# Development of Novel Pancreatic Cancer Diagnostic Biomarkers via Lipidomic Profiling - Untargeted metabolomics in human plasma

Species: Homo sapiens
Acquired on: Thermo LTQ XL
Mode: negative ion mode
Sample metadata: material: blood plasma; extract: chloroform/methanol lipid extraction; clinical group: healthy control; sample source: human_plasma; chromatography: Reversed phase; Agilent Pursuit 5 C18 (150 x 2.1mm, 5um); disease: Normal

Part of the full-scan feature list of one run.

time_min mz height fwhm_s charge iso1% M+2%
6.52 155.0 5.4e4 15 - - -
6.53 824.5 1.1e5 8 1 48 -
6.53 129.0 2.6e4 10 - - -
6.56 251.1 1.6e4 3 - - -
6.59 250.1 9.5e4 18 - - -
6.59 239.1 2.3e4 14 - - -
6.59 111.0 2.2e4 12 - - -
6.64 826.6 3.9e4 6 1 54 -
6.71 747.6 3.1e5 8 1 44 11
6.74 737.5 1.4e4 7 - - -
6.75 243.2 7.5e3 4 - - -
6.83 850.6 7.7e4 9 1 53 -
6.90 187.1 2.1e4 25 - - -
6.90 773.6 1.9e4 5 - - -
6.91 776.5 1.9e4 5 - - -
6.94 582.5 2.9e4 8 - - -
7.00 826.6 9.5e4 8 1 54 15
7.11 129.0 4.6e4 25 - - -
7.11 103.0 3.8e4 34 - - -
7.11 243.2 8.9e3 8 - - -
7.17 802.6 1.2e5 14 1 46 12
7.22 251.1 1.5e4 31 - - -
7.22 746.5 1.3e4 6 - - -
7.24 163.0 1.1e4 6 - - -
7.28 828.6 6.0e4 19 1 51 -
7.29 187.1 3.0e4 10 - - -
7.36 772.5 6.5e4 6 1 48 -
7.36 293.2 2.6e4 6 - - -
7.40 722.5 5.3e5 6 1 44 10
7.42 495.3 5.7e4 11 - - -
7.42 395.4 5.1e4 11 - - -
7.42 469.3 4.2e4 8 - - -
7.43 115.1 3.6e4 5 - - -
7.45 113.0 1.8e6 7 - - -
7.47 748.5 2.9e5 6 1 47 12
7.47 141.0 5.1e4 11 - - -
7.47 130.0 4.9e4 5 - - -
7.47 409.4 4.5e4 12 - - -
7.47 139.0 3.5e4 4 - - -
7.48 423.4 4.4e4 11 - - -
7.48 437.4 3.2e4 9 - - -
7.49 229.2 4.3e4 20 - - -
7.49 299.3 3.7e4 14 - - -
7.49 201.1 3.5e4 14 - - -
7.49 271.2 3.5e4 15 - - -
7.50 698.5 6.4e4 5 - - -
7.50 381.4 5.7e4 12 - - -
7.50 257.2 4.7e4 14 - - -
7.50 243.2 4.0e4 16 - - -
7.50 285.2 3.8e4 13 - - -
7.50 157.0 3.7e4 5 - - -
7.50 181.0 3.7e4 5 - - -
7.50 313.3 3.2e4 4 - - -
7.52 293.2 3.6e4 6 - - -
7.57 159.1 3.1e4 12 - - -
7.57 786.6 3.1e4 6 - - -
7.59 812.6 2.7e4 6 - - -
7.59 138.0 2.4e4 11 - - -
7.62 816.6 1.7e4 4 - - -
7.65 775.6 7.6e4 7 1 47 -
7.65 91.0 3.7e4 12 - - -
7.71 778.6 2.6e4 5 - - -
7.73 878.6 2.4e4 6 - - -
7.78 748.5 1.1e4 4 - - -
7.85 804.6 1.2e5 12 1 47 13
7.85 251.1 1.4e4 36 - - -
7.88 215.2 1.0e4 7 - - -
7.93 103.0 4.5e4 31 - - -
7.98 854.6 6.6e4 8 1 51 -
8.02 250.1 9.4e4 106 - - -
8.02 215.2 1.3e4 13 - - -
8.06 111.0 2.8e4 32 - - -
8.12 129.0 4.0e4 33 - - -
8.12 832.6 1.8e4 13 - - -
8.18 830.6 1.2e5 18 - - -
8.22 831.6 5.9e4 18 - - -
8.27 774.5 2.1e4 5 - - -
8.39 219.0 1.8e4 7 - - -
8.40 293.2 1.6e4 7 - - -
8.43 750.5 8.7e4 10 1 44 -
8.47 239.1 2.0e4 103 - - -
8.52 163.0 1.4e4 4 - - -
8.55 111.0 1.8e4 5 - - -
8.56 856.6 4.9e4 13 1 51 -
8.63 215.2 2.4e4 48 - - -
8.68 726.5 3.1e4 9 - - -
8.68 157.0 2.5e4 16 - - -
8.68 243.2 2.3e4 47 - - -
8.68 293.2 1.8e4 6 - - -
8.69 103.0 3.3e4 13 - - -
8.69 138.0 2.8e4 127 - - -
8.69 131.1 2.8e4 48 - - -
8.69 257.2 2.0e4 33 - - -
8.70 113.0 4.7e5 29 - - -
8.70 181.0 5.8e4 24 - - -
8.70 130.0 2.4e4 10 - - -
8.70 271.2 1.9e4 12 - - -
8.72 249.0 4.1e4 14 - - -
8.76 219.0 2.2e4 30 - - -
8.86 803.6 7.4e4 10 1 46 -
8.91 829.6 3.4e4 22 1 50 -
9.02 129.0 2.5e4 25 - - -
9.03 832.6 6.8e4 17 1 46 -
9.17 855.7 5.0e4 17 1 51 -
9.23 638.6 1.9e4 6 - - -
9.29 219.0 2.2e4 10 - - -
9.29 139.0 1.8e4 5 - - -
9.37 159.1 4.2e4 67 - - -
9.38 187.1 5.7e4 26 - - -
9.39 173.1 1.0e5 66 - - -
9.39 145.1 4.4e4 70 - - -
9.39 215.2 3.0e4 65 - - -
9.39 105.0 2.2e4 11 - - -
9.48 257.2 2.9e4 63 - - -
9.48 238.9 2.3e4 10 - - -
9.48 271.2 2.2e4 20 - - -
9.64 817.6 2.0e4 4 - - -
9.74 91.0 3.1e4 8 - - -
9.76 139.0 2.6e4 49 - - -
9.78 271.2 2.1e4 8 - - -
9.81 201.1 4.3e4 64 - - -
9.83 187.1 4.8e4 12 - - -
9.91 187.1 5.3e4 27 - - -
9.91 243.2 3.1e4 52 - - -
9.95 113.0 7.3e5 61 - - -
9.95 131.1 2.4e4 6 - - -
9.96 229.2 3.8e4 64 - - -
9.96 293.2 2.7e4 52 - - -
10.01 181.0 1.3e5 59 - - -
10.01 249.0 1.3e5 56 - - -
10.01 157.0 3.5e4 63 - - -
10.11 175.0 4.1e4 49 - - -
10.13 316.9 4.4e4 33 - - -
10.13 238.9 3.5e4 22 - - -
10.18 243.2 2.7e4 12 - - -
10.19 103.0 9.6e4 22 - - -
10.19 130.0 8.1e4 34 - - -
10.19 105.0 3.3e4 17 - - -
10.35 831.7 6.5e4 16 1 51 -
10.35 91.0 2.9e4 25 - - -
10.40 857.7 8.8e4 20 1 54 16
10.63 139.0 1.7e4 22 - - -
10.67 215.2 2.9e4 22 - - -
10.67 243.2 2.4e4 14 - - -
10.67 293.2 2.1e4 8 - - -
10.67 257.2 2.0e4 14 - - -
10.83 667.6 2.6e4 7 - - -
10.88 666.6 5.8e4 13 - - -
10.88 692.6 5.4e4 12 - - -
10.88 682.6 2.6e4 7 - - -
10.97 138.0 2.3e4 6 - - -
11.00 170.9 2.2e4 23 - - -
11.04 139.0 2.3e4 9 - - -
11.05 105.0 2.9e4 25 - - -
11.15 242.9 2.5e4 25 - - -
11.30 215.2 2.8e4 50 - - -
11.30 138.0 2.6e4 28 - - -
11.30 243.2 2.5e4 25 - - -
11.30 257.2 2.3e4 13 - - -
11.30 293.2 2.2e4 15 - - -
11.30 139.0 2.2e4 8 - - -
11.43 845.7 3.8e4 16 - - -
11.53 243.2 2.1e4 7 - - -
11.61 229.2 3.5e4 83 - - -
11.61 157.0 3.5e4 143 - - -
11.86 680.6 3.5e4 9 - - -
11.86 306.9 3.0e4 34 - - -
11.86 670.6 2.4e4 6 - - -
11.93 238.9 5.6e4 51 - - -
12.00 105.0 4.2e4 52 - - -
12.01 103.0 1.2e5 51 - - -
12.01 130.0 1.2e5 51 - - -
12.01 316.9 6.4e4 52 - - -
12.01 242.9 3.4e4 55 - - -
12.01 147.0 2.5e4 5 - - -
12.21 170.9 3.0e4 48 - - -
12.34 201.1 3.8e4 143 - - -
12.37 159.1 3.1e4 29 - - -
12.37 243.2 2.5e4 14 - - -
12.37 293.2 2.2e4 18 - - -
12.39 131.1 2.2e4 6 - - -
12.44 187.1 4.9e4 149 - - -
12.44 215.2 2.8e4 38 - - -
12.50 859.7 5.1e4 18 1 54 -
12.62 243.2 2.6e4 9 - - -
12.62 138.0 2.3e4 21 - - -
12.63 257.2 2.5e4 25 - - -
12.68 229.2 3.3e4 54 - - -
13.00 694.6 7.7e4 14 - - -
13.01 684.6 6.1e4 14 1 49 -
13.02 711.6 2.4e4 5 - - -
13.07 695.6 3.3e4 12 - - -
13.07 306.9 2.9e4 40 - - -
13.21 147.0 2.3e4 8 - - -
13.24 119.9 2.5e4 6 - - -
13.40 187.1 4.5e4 196 - - -
13.40 145.1 3.2e4 81 - - -
13.40 157.0 2.8e4 54 - - -
13.60 159.1 2.6e4 18 - - -
13.88 119.9 2.4e4 5 - - -
14.18 229.2 2.8e4 86 - - -
14.19 201.1 3.4e4 190 - - -
14.61 384.9 2.8e4 51 - - -
14.67 130.9 2.7e4 5 - - -
14.67 139.0 2.7e4 13 - - -
15.00 119.9 3.1e4 44 - - -
15.00 145.1 3.1e4 35 - - -
15.00 229.2 2.6e4 8 - - -
15.25 145.1 2.7e4 16 - - -
15.25 229.2 2.6e4 15 - - -
15.45 384.9 2.9e4 24 - - -
15.45 130.9 2.7e4 15 - - -
15.55 229.2 2.6e4 15 - - -
15.67 145.1 2.9e4 23 - - -
15.70 384.9 2.7e4 7 - - -
15.90 384.9 2.5e4 17 - - -
16.19 130.9 2.8e4 38 - - -
16.20 229.2 2.4e4 13 - - -
16.50 201.1 2.8e4 35 - - -
16.50 130.9 2.7e4 4 - - -
16.50 145.1 2.7e4 7 - - -
17.04 147.0 1.8e5 20 - - -
17.04 119.9 1.0e5 20 - - -
17.04 139.0 4.1e4 30 - - -
17.04 228.9 3.0e4 16 - - -
17.29 105.0 6.6e4 47 - - -
17.34 306.9 7.0e4 26 - - -
17.40 181.0 4.7e5 13 - - -
17.40 249.0 4.6e5 12 - - -
17.40 316.9 2.1e5 11 - - -
17.40 238.9 1.3e5 32 - - -
17.40 384.9 9.1e4 8 - - -
17.40 170.9 6.6e4 47 - - -
17.41 362.9 9.8e4 9 - - -
17.47 227.0 4.0e5 10 - - -
17.47 295.0 1.7e5 11 - - -
17.47 310.9 1.6e5 14 - - -
17.47 216.9 1.2e5 11 - - -
17.50 159.0 6.2e5 9 1 14 16
17.50 273.0 1.2e5 5 - - -
17.50 148.9 1.2e5 9 - - -
17.50 288.9 2.3e5 6 - - -
17.50 304.9 1.3e5 7 - - -
17.56 91.0 3.4e5 8 - - -
17.56 232.9 1.1e5 28 - - -
17.56 191.9 8.7e4 18 - - -
17.56 166.9 6.6e4 10 - - -
17.69 62.0 9.4e4 4 - - -
17.69 92.9 5.8e4 3 - - -
17.70 119.9 1.3e5 39 - - -
17.79 147.0 2.0e5 53 - - -
17.79 205.0 8.5e4 28 - - -
17.80 344.0 5.8e4 5 - - -
17.89 62.0 5.6e4 3 - - -
17.93 191.9 4.4e4 4 - - -
18.11 91.0 1.3e6 3 - - -
18.11 97.0 1.1e5 31 - - -
18.22 89.0 7.5e4 3 - - -
18.30 205.0 6.0e4 14 - - -
18.59 205.0 6.4e4 7 - - -
18.67 91.0 1.1e6 3 - - -
18.78 89.0 8.7e4 33 - - -
18.82 91.0 1.3e6 3 - - -
18.89 205.0 5.8e4 7 - - -
19.01 173.1 6.5e4 12 - - -
19.15 91.0 1.4e6 3 - - -
19.24 91.0 1.5e6 4 - - -
19.24 173.1 8.3e4 10 - - -
19.34 173.1 6.8e4 12 - - -
19.57 89.0 1.1e5 9 - - -
19.57 232.9 7.1e4 21 - - -
19.64 205.0 5.5e4 3 - - -
19.68 91.0 1.3e6 3 - - -
19.69 157.0 6.6e4 10 - - -
19.70 147.0 8.2e4 11 - - -
19.76 91.0 8.3e5 4 - - -
